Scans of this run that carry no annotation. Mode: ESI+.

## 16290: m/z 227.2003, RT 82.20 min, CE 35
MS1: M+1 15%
mz:
142.837; 143.954; 157.978; 171.943; 192.178; 210.152
abundance:
2; 3; 4; 3; 27; 100

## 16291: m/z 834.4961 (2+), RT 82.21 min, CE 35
mz:
468.425; 553.451; 554.266; 562.316; 563.025; 604.637; 605.548; 611.431; 654.876; 689.758; 698.548; 699.442; 712.940; 728.785; 739.819; 740.781; 741.640; 743.306; 767.347; 816.806; 817.493; 935.537; 1123.675; 1124.682; 1125.550; 1207.701; 1208.691; 1209.640; 1274.848; 1275.923; 1283.839; 1284.860; 1395.651; 1396.664; 1397.714; 1480.164
abundance:
18; 7; 5; 8; 9; 53; 12; 6; 5; 26; 26; 15; 7; 6; 7; 100; 33; 5; 6; 12; 6; 6; 12; 16; 6; 7; 8; 6; 9; 11; 9; 5; 50; 43; 16; 6

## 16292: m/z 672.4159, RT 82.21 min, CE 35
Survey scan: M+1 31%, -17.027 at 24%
mz:
291.168; 331.018; 355.306; 425.522; 492.567; 538.681; 565.825; 566.464; 593.018; 636.622; 637.272; 653.630; 654.673; 655.300
abundance:
6; 21; 39; 18; 16; 20; 14; 25; 14; 18; 8; 13; 33; 100

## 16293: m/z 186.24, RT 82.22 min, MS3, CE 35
mz:
56.767; 70.478; 71.252; 84.992; 170.854
abundance:
17; 24; 12; 100; 76

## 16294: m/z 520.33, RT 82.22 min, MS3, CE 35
mz:
150.917; 153.240; 211.020; 236.774; 247.364; 251.985; 256.501; 264.262; 371.365; 488.021; 490.543; 502.683
abundance:
9; 6; 17; 4; 7; 2; 4; 100; 11; 8; 15; 67

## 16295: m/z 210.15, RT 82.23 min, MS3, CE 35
mz:
94.994; 96.580; 109.086; 109.942; 121.940; 124.019; 136.066; 137.988; 140.141; 149.080; 150.136; 164.150; 192.210
abundance:
5; 2; 3; 3; 2; 2; 10; 3; 3; 3; 3; 4; 100

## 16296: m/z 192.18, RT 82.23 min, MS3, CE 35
mz:
54.078; 82.280; 93.715; 94.760; 98.099; 110.156; 120.810; 122.138; 124.061; 135.106; 136.113; 148.236; 149.464; 150.139; 162.339; 164.250
abundance:
7; 7; 7; 20; 24; 23; 32; 64; 6; 25; 100; 14; 34; 28; 17; 32

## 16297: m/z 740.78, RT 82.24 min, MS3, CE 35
mz:
434.935; 469.527; 479.731; 569.514; 604.579; 699.113; 710.972; 712.617
abundance:
6; 9; 7; 13; 100; 4; 7; 4

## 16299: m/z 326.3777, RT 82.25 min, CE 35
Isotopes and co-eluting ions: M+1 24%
mz:
184.213; 186.155; 308.269
abundance:
6; 100; 2

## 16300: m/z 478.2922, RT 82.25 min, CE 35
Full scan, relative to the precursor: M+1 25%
mz:
263.173; 337.281; 416.791; 460.322
abundance:
2; 69; 3; 100

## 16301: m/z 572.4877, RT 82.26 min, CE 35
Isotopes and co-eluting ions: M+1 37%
mz:
299.250; 327.311; 355.373; 383.412; 411.425; 439.445; 441.285; 467.507
abundance:
25; 59; 19; 35; 30; 100; 3; 3

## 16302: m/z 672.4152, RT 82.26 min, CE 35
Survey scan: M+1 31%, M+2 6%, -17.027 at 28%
mz:
232.045; 313.244; 331.194; 353.272; 355.260; 372.992; 389.324; 426.453; 427.705; 447.137; 473.534; 474.421; 481.452; 536.923; 538.601; 542.410; 551.474; 553.631; 556.675; 565.650; 566.569; 567.502; 568.228; 582.480; 626.626; 634.196; 637.327; 649.519; 653.683; 654.478; 655.142
abundance:
6; 45; 100; 5; 13; 18; 22; 31; 15; 15; 5; 25; 5; 5; 18; 10; 20; 25; 19; 7; 34; 12; 23; 10; 48; 4; 31; 7; 17; 83; 16

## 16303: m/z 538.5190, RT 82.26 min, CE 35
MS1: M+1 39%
mz:
473.920; 520.492
abundance:
3; 100

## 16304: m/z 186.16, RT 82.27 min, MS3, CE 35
mz:
56.795; 70.857; 85.006
abundance:
18; 15; 100

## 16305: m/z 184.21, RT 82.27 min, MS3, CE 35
mz:
161.610
abundance:
100

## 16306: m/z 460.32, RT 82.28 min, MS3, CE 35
mz:
148.873; 151.198; 154.923; 163.307; 164.500; 172.891; 181.234; 193.455; 222.208; 245.278; 253.128; 263.187; 277.339; 288.430; 289.498; 306.422; 319.104; 322.984; 337.562; 359.091; 417.268; 432.592; 442.381; 443.639
abundance:
7; 10; 9; 5; 4; 5; 5; 9; 4; 50; 3; 95; 17; 15; 20; 23; 6; 7; 8; 4; 100; 3; 8; 3

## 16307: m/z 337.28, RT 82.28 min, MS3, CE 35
mz:
106.809; 109.104; 118.760; 121.168; 123.180; 124.913; 135.153; 137.239; 143.279; 145.153; 147.225; 149.045; 150.995; 160.951; 163.087; 167.057; 175.284; 177.144; 179.127; 183.141; 185.241; 188.736; 195.359; 197.277; 201.045; 205.154; 208.940; 245.264; 247.190; 249.224; 259.273; 263.106; 275.391; 283.463; 301.580; 319.384
abundance:
7; 7; 10; 14; 8; 15; 24; 10; 11; 7; 6; 26; 45; 56; 26; 21; 21; 18; 10; 5; 6; 9; 14; 18; 10; 9; 18; 100; 12; 11; 7; 59; 11; 18; 8; 100

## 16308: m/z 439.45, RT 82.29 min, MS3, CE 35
mz:
127.034; 155.060; 183.054; 210.834; 239.007; 253.602
abundance:
20; 72; 62; 94; 100; 35

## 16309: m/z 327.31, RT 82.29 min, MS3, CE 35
mz:
94.846; 98.885; 127.002; 155.040
abundance:
48; 22; 11; 100

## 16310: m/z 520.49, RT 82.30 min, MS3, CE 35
mz:
252.161; 254.489; 256.418; 264.353; 282.373; 397.430; 490.603; 502.501
abundance:
11; 3; 3; 100; 8; 3; 7; 48

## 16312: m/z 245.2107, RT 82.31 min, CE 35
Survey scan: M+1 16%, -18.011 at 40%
mz:
83.921; 86.064; 104.868; 119.980; 199.195; 202.798; 217.165; 218.124; 227.050; 228.231; 230.188; 236.262
abundance:
2; 3; 3; 7; 16; 3; 10; 3; 100; 6; 2; 4

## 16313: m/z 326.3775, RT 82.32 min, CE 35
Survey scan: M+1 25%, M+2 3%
mz:
184.210; 186.192
abundance:
5; 100

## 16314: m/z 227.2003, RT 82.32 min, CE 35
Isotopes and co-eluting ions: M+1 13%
mz:
129.047; 143.025; 157.053; 171.004; 191.162; 209.107
abundance:
3; 5; 4; 5; 26; 100

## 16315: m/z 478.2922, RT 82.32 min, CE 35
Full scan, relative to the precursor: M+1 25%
mz:
245.283; 263.280; 337.399; 341.205; 417.210; 460.270
abundance:
2; 3; 83; 2; 8; 100

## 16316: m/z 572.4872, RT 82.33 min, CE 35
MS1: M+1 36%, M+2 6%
mz:
299.266; 327.306; 355.332; 383.375; 411.412; 439.428
abundance:
22; 66; 14; 42; 33; 100

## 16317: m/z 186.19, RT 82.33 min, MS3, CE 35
mz:
85.213
abundance:
100

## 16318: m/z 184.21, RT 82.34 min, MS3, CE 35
mz:
57.975; 61.769
abundance:
26; 100

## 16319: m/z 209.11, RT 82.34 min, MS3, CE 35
mz:
94.928; 109.061; 120.965; 122.933; 134.985; 137.022; 149.143; 151.112; 162.992; 191.106
abundance:
3; 4; 2; 2; 12; 2; 5; 2; 3; 100

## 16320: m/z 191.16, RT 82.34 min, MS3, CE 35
mz:
80.973; 93.158; 94.837; 96.838; 107.007; 109.021; 111.091; 120.979; 123.127; 135.037; 149.096; 161.136; 163.143
abundance:
7; 9; 14; 4; 15; 32; 3; 60; 7; 100; 65; 3; 21

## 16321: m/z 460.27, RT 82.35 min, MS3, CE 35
mz:
133.207; 136.664; 139.092; 149.252; 154.987; 173.114; 174.627; 187.289; 189.213; 203.253; 245.384; 263.196; 277.345; 289.144; 306.369; 343.188; 347.037; 353.683; 386.435; 402.443; 414.522; 417.309; 436.275; 442.405
abundance:
5; 4; 3; 3; 4; 5; 5; 8; 3; 6; 56; 78; 4; 3; 42; 8; 3; 12; 5; 16; 5; 100; 3; 19

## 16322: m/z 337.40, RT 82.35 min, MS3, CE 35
mz:
109.048; 111.145; 112.995; 114.944; 118.865; 121.100; 123.038; 125.000; 128.761; 133.127; 135.223; 137.026; 147.283; 161.240; 162.965; 164.964; 171.088; 173.054; 175.353; 181.000; 201.253; 203.216; 207.163; 215.186; 220.892; 241.422; 245.378; 249.154; 263.091; 273.203; 277.413; 301.405; 307.417; 319.300
abundance:
4; 12; 10; 4; 40; 40; 17; 9; 14; 15; 20; 25; 8; 35; 81; 28; 6; 35; 7; 5; 4; 32; 14; 14; 7; 7; 86; 9; 36; 24; 7; 31; 33; 100

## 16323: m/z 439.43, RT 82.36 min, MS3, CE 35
mz:
137.305; 155.010; 183.021; 211.060; 213.481; 283.578; 295.464
abundance:
8; 100; 68; 62; 8; 19; 17

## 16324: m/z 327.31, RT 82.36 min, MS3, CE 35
mz:
127.193; 137.133; 155.186; 322.173
abundance:
23; 20; 100; 10

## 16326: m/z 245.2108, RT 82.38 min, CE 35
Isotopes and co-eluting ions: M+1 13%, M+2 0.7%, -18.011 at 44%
mz:
86.100; 98.909; 119.951; 132.174; 150.191; 199.980; 217.225; 227.101
abundance:
2; 2; 5; 3; 3; 5; 16; 100

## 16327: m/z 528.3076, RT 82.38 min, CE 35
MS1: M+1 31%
mz:
313.250; 356.371; 387.397; 467.282; 510.277
abundance:
5; 2; 67; 9; 100

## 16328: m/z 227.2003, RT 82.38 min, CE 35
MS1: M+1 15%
mz:
129.016; 143.055; 157.027; 170.968; 185.063; 191.100; 209.103
abundance:
2; 6; 5; 5; 2; 25; 100

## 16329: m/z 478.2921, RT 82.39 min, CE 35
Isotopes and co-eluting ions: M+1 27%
mz:
337.323; 417.172; 460.322
abundance:
67; 5; 100

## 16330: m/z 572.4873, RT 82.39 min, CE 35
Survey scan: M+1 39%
mz:
299.220; 327.289; 355.338; 383.447; 411.506; 439.464; 554.355
abundance:
22; 52; 16; 25; 21; 100; 2

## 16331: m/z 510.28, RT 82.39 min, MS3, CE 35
mz:
153.086; 171.026; 172.822; 175.113; 182.927; 197.246; 201.311; 203.052; 229.225; 231.293; 242.774; 246.325; 254.416; 265.162; 266.080; 283.222; 295.513; 310.034; 313.352; 356.526; 382.968; 387.011; 400.146; 467.412; 491.417; 492.292
abundance:
6; 3; 14; 7; 3; 13; 3; 9; 8; 5; 4; 4; 7; 15; 5; 22; 8; 3; 80; 49; 3; 6; 3; 100; 47; 11

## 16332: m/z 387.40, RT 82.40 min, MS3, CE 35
mz:
119.040; 129.123; 130.921; 134.968; 143.211; 145.083; 147.144; 159.063; 161.092; 169.100; 171.013; 177.257; 183.205; 185.285; 197.345; 199.253; 205.251; 209.246; 210.284; 211.296; 213.073; 214.213; 215.226; 217.407; 227.070; 243.186; 259.221; 287.336; 289.080; 295.235; 303.244; 313.380; 317.177; 323.439; 325.372; 369.450
abundance:
45; 71; 54; 21; 51; 43; 41; 48; 21; 17; 25; 19; 46; 52; 100; 22; 22; 30; 29; 56; 38; 35; 21; 46; 37; 32; 34; 17; 43; 75; 18; 51; 17; 20; 69; 22

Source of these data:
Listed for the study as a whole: food metagenome, blank sample
Instrument: LTQ-FT (Thermo Fisher Scientific)
Sample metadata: food: Cheese (Parmesan); organism: food metagenome
Data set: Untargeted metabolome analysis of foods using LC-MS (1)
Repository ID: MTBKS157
